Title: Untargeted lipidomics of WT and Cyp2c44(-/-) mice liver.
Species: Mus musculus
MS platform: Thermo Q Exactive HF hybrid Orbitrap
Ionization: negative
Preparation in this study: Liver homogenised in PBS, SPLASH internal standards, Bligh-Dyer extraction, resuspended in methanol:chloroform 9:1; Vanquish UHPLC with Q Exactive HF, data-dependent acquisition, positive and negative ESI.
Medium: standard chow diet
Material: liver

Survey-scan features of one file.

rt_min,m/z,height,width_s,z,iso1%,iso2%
6.72,605.4792,1.3e5,21,-,-,-
6.72,468.4145,1.1e5,12,-,-,-
6.72,297.1717,1.1e5,8,-,-,-
6.72,513.3075,9.7e4,9,-,-,-
6.74,325.2757,9.6e5,5,-,-,-
6.74,436.3203,7.1e5,8,1,26,-
6.74,732.4471,5.3e5,6,-,-,-
6.74,644.3939,4.4e5,7,-,-,-
6.74,447.2516,2.3e5,5,-,-,-
6.74,505.2946,1.5e5,15,-,-,-
6.76,561.3581,8.1e5,4,-,-,-
6.76,784.4784,3.2e5,7,-,-,-
6.76,499.3637,1.5e5,13,-,-,-
6.78,656.3979,1.9e5,14,-,-,-
6.78,668.3930,1.6e5,5,-,-,-
6.78,951.5438,1.3e5,9,-,-,-
6.80,468.3783,1.5e5,13,-,-,-
6.80,451.3439,1.1e5,5,-,-,-
6.80,942.5771,9.5e4,7,-,-,-
6.82,577.3453,1.1e6,5,1,43,-
6.82,439.3800,1.1e6,7,1,32,-
6.82,760.4781,8.9e5,5,-,-,-
6.82,587.3743,6.6e5,5,-,-,-
6.82,477.3051,6.5e5,5,-,-,-
6.82,760.5201,5.7e5,5,-,-,-
6.82,537.3057,2.4e5,5,-,-,-
6.82,857.5388,1.1e5,7,-,-,-
6.84,491.4113,6.8e5,7,1,38,-
6.84,518.2978,2.0e5,20,-,-,-
6.84,554.4873,1.7e5,14,-,-,-
6.84,471.2573,1.5e5,12,-,-,-
6.84,569.2947,1.4e5,6,-,-,-
6.84,367.2498,1.4e5,6,-,-,-
6.84,547.2748,1.3e5,8,-,-,-
6.84,531.2797,9.3e4,6,-,-,-
6.86,479.4112,1.1e6,11,1,35,-
6.86,931.5203,6.9e5,8,1,49,-
6.86,327.2549,6.5e5,6,-,-,-
6.86,596.4981,4.1e5,21,-,-,-
6.86,901.5678,8.9e4,8,-,-,-
6.88,463.2901,1.0e6,6,-,-,-
6.88,475.2837,9.2e5,7,1,37,29
6.88,502.3026,4.0e5,7,-,-,-
6.88,510.3568,2.6e5,5,1,53,-
6.88,918.5757,1.8e5,13,1,52,-
6.88,469.2591,1.5e5,11,-,-,-
6.88,684.4381,1.1e5,8,-,-,-
6.88,200.1197,1.0e5,12,-,-,-
6.90,523.4376,9.7e5,11,-,-,-
6.90,421.3697,4.8e5,6,-,-,-
6.90,914.5414,4.6e5,8,1,52,-
6.90,423.3128,4.1e5,6,-,-,-
6.90,657.4153,1.6e5,7,-,-,-
6.90,524.4765,1.2e5,13,-,-,-
6.90,680.5190,9.4e4,9,-,-,-
6.92,463.3438,9.3e5,5,-,-,-
6.92,305.2495,9.1e5,5,-,-,-
6.92,850.5467,8.0e5,8,1,46,16
6.92,431.1908,6.9e5,5,-,-,-
6.92,575.3748,4.2e5,4,-,-,-
6.92,671.3928,1.6e5,13,-,-,-
6.92,880.5375,1.6e5,6,-,-,-
6.92,491.3171,1.4e5,6,-,-,-
6.92,780.4834,1.1e5,5,-,-,-
6.92,573.4301,1.0e5,9,-,-,-
6.92,475.3428,9.8e4,7,-,-,-
6.94,774.4938,9.6e5,4,-,-,-
6.94,385.2969,2.8e5,9,-,-,-
6.94,655.4004,2.5e5,8,-,-,-
6.94,698.4151,1.6e5,7,-,-,-
6.98,681.4022,7.3e5,5,1,67,-
7.00,664.4561,1.2e6,4,1,59,-
7.00,505.4269,9.6e5,7,1,38,-
7.00,439.3073,8.0e5,6,-,-,-
7.00,890.5435,6.4e5,5,1,45,-
7.00,512.4411,6.2e5,12,-,-,-
7.00,635.4523,5.7e5,12,-,-,-
7.00,569.4786,5.5e5,15,-,-,-
7.00,395.2809,5.3e5,5,-,-,-
7.00,735.3769,5.2e5,5,-,-,-
7.00,483.4434,5.0e5,13,-,-,-
7.00,397.3327,4.8e5,20,-,-,-
7.00,886.5085,4.3e5,21,1,51,-
7.00,679.5512,4.1e5,12,-,-,-
7.00,498.4254,3.9e5,20,-,-,-
7.00,697.4178,3.5e5,16,-,-,-
7.00,756.4821,3.2e5,7,-,-,-
7.00,473.2826,3.0e5,21,-,-,-
7.00,638.5083,2.8e5,7,-,-,-
7.00,443.3386,2.2e5,6,-,-,-
7.00,818.5223,2.2e5,10,-,-,-
7.00,668.5553,2.1e5,10,-,-,-
7.00,567.4991,1.9e5,9,-,-,-
7.00,922.5326,1.8e5,13,-,-,-
7.00,271.1553,1.7e5,10,-,-,-
7.00,654.5388,1.6e5,14,-,-,-
7.01,477.3435,1.1e6,4,-,-,-
7.01,836.5097,7.8e5,11,1,55,-
7.01,451.3799,7.0e5,12,1,35,-
7.01,874.5479,6.3e5,6,-,-,-
7.01,821.5176,4.2e5,17,-,-,-
7.01,357.1561,3.8e5,12,-,-,-
7.01,946.6042,3.6e5,4,-,-,-
7.01,762.4935,1.9e5,6,-,-,-
7.01,654.5030,1.8e5,7,-,-,-
7.03,414.3055,1.1e6,4,-,-,-
7.03,450.3361,9.3e5,5,-,-,-
7.03,862.5102,7.5e5,13,1,52,-
7.03,495.3332,6.4e5,4,-,-,-
7.03,830.5201,6.3e5,14,1,51,-
7.03,521.4575,5.2e5,9,1,43,-
7.03,852.5039,4.7e5,11,1,47,-
7.03,505.3456,4.5e5,7,-,-,-
7.03,479.3366,2.7e5,4,-,-,-
7.03,451.3078,2.7e5,8,-,-,-
7.03,459.2975,2.6e5,5,-,-,-
7.03,908.5681,2.0e5,10,-,-,-
7.03,639.4092,1.7e5,13,-,-,-
7.05,535.4374,1.1e6,7,1,30,-
7.05,635.4169,7.7e5,9,1,41,-
7.05,229.1082,7.3e5,7,-,-,-
7.05,681.4239,6.9e5,13,1,43,-
7.05,625.5046,6.4e5,20,1,39,-
7.05,313.2756,5.9e5,4,-,-,-
7.05,622.4097,5.4e5,4,-,-,-
7.05,367.3221,4.8e5,8,-,-,-
7.05,699.4330,4.4e5,7,-,-,-
7.05,792.4825,4.2e5,11,1,53,-
7.05,894.5743,4.1e5,4,-,-,-
7.05,429.2862,3.7e5,6,-,-,-
7.05,523.4722,3.5e5,12,-,-,-
7.05,872.5300,3.1e5,6,-,-,-
7.05,457.3174,3.1e5,4,-,-,-
7.05,483.3331,3.1e5,11,-,-,-
7.05,881.4978,3.0e5,4,-,-,-
7.05,457.2818,2.9e5,11,-,-,-
7.05,375.2031,2.8e5,18,-,-,-
7.05,575.4683,2.7e5,13,-,-,-
7.05,365.2704,2.3e5,8,-,-,-
7.05,459.2241,2.2e5,10,-,-,-
7.05,405.1772,2.1e5,6,-,-,-
7.05,213.1135,2.1e5,96,-,-,-
7.05,435.1878,2.1e5,7,-,-,-
7.06,683.4372,8.4e5,6,-,-,-
7.06,649.4321,7.4e5,8,1,48,-
7.06,651.4475,6.8e5,9,-,-,-
7.06,637.5049,5.7e5,18,-,-,-
7.06,393.2654,5.1e5,8,-,-,-
7.06,587.4319,4.5e5,8,1,47,-
7.06,826.5258,4.1e5,7,-,-,-
7.06,667.5511,3.8e5,12,-,-,-
7.06,563.4675,3.3e5,19,-,-,-
7.06,293.2491,3.0e5,13,-,-,-
7.06,421.2968,2.9e5,12,-,-,-
7.06,365.3066,2.9e5,6,-,-,-
7.06,695.5467,2.9e5,26,-,-,-
7.06,737.5575,2.6e5,12,-,-,-
7.06,765.5893,2.3e5,15,-,-,-
7.06,627.5189,2.3e5,5,-,-,-
7.06,824.5103,2.2e5,7,-,-,-
7.06,429.2133,2.2e5,14,-,-,-
7.06,705.5677,2.2e5,5,-,-,-
7.06,605.4786,2.0e5,6,-,-,-
7.06,751.5730,1.9e5,13,-,-,-
7.06,471.3330,1.8e5,4,-,-,-
7.06,668.5176,1.8e5,6,-,-,-
7.06,779.6048,1.6e5,11,-,-,-
7.08,433.3327,1.1e6,4,-,-,-
7.08,565.4836,1.1e6,6,1,38,-
7.08,507.4420,9.5e5,12,1,37,-
7.08,746.4980,7.7e5,7,1,51,-
7.08,607.4943,6.3e5,12,1,47,-
7.08,770.4979,6.3e5,7,1,45,-
7.08,651.5205,5.9e5,11,1,45,-
7.08,802.4896,4.6e5,5,-,-,-
7.08,653.5355,4.4e5,24,-,-,-
7.08,681.5308,4.3e5,13,-,-,-
7.08,920.5875,3.7e5,8,-,-,-
7.08,902.5787,3.7e5,21,-,-,-
7.08,417.2869,3.4e5,7,-,-,-
7.08,856.5357,3.4e5,11,-,-,-
7.08,707.5469,3.3e5,21,-,-,-
7.08,477.2347,3.3e5,7,-,-,-
7.08,369.3018,3.0e5,12,-,-,-
7.08,415.1982,2.9e5,11,-,-,-
7.08,663.5206,2.8e5,23,-,-,-
7.08,417.1778,2.6e5,11,-,-,-
7.08,417.2140,2.6e5,13,-,-,-
7.08,725.5572,2.6e5,21,-,-,-
7.08,401.1824,2.6e5,12,-,-,-
7.08,597.5092,2.5e5,18,-,-,-
7.08,591.4995,2.5e5,12,-,-,-
7.08,445.2451,2.3e5,15,-,-,-
7.08,691.5518,2.2e5,16,-,-,-
7.08,505.2662,1.9e5,6,-,-,-
7.08,834.4908,1.8e5,14,-,-,-
7.10,595.4940,1.0e6,12,-,-,-
7.10,820.5145,8.8e5,16,-,-,-
7.10,898.5476,8.7e5,6,1,43,-
7.10,838.5247,7.5e5,8,1,39,-
